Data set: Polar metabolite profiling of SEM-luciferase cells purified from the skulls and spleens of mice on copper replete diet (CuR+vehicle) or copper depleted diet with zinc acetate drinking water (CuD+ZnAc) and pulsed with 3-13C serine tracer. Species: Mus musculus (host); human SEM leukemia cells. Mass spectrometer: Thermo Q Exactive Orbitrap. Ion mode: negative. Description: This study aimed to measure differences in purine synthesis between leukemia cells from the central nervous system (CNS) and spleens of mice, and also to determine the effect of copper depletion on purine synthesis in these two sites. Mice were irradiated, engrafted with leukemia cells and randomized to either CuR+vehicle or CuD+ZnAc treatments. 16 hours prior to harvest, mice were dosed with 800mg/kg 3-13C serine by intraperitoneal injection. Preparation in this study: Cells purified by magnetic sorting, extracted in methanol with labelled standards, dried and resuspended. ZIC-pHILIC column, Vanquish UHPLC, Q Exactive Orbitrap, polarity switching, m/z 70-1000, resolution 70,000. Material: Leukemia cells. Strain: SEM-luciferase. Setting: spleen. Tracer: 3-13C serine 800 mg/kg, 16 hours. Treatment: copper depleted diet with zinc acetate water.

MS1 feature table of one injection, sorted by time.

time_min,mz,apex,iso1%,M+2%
10.18,153.992,3.7e5,-,-
10.18,135.971,3.4e5,-,-
10.18,391.090,3.2e5,-,-
10.18,331.032,2.8e5,-,-
10.18,485.186,2.6e5,-,-
10.18,125.900,2.5e5,-,-
10.18,513.217,1.7e5,-,-
10.18,153.946,1.6e5,-,-
10.18,139.040,1.4e5,-,-
10.20,197.996,9.5e5,-,-
10.20,461.059,5.1e5,-,-
10.20,198.005,4.0e5,-,-
10.20,451.074,2.6e5,-,-
10.20,319.032,2.3e5,-,-
10.20,101.061,1.8e5,-,-
10.20,210.041,1.3e5,-,-
10.22,380.065,6.7e5,-,-
10.22,257.031,5.6e5,-,-
10.22,394.993,3.2e5,-,-
10.22,226.997,2.7e5,-,-
10.22,395.084,2.4e5,-,-
10.22,202.036,2.2e5,-,-
10.22,215.020,1.8e5,-,-
10.22,279.073,1.8e5,-,-
10.22,167.035,1.7e5,-,-
10.22,417.069,1.7e5,-,-
10.22,221.155,1.6e5,-,-
10.24,249.062,5.1e5,-,-
10.24,195.030,4.7e5,-,-
10.24,115.040,2.8e5,-,-
10.24,352.974,2.6e5,-,-
10.24,388.022,2.5e5,-,-
10.24,379.069,2.3e5,-,-
10.24,112.041,2.3e5,-,-
10.24,291.009,2.2e5,-,-
10.24,263.005,2.1e5,-,-
10.24,183.030,2.1e5,-,-
10.24,140.983,2.1e5,-,-
10.24,109.030,1.8e5,-,-
10.24,127.040,1.8e5,-,-
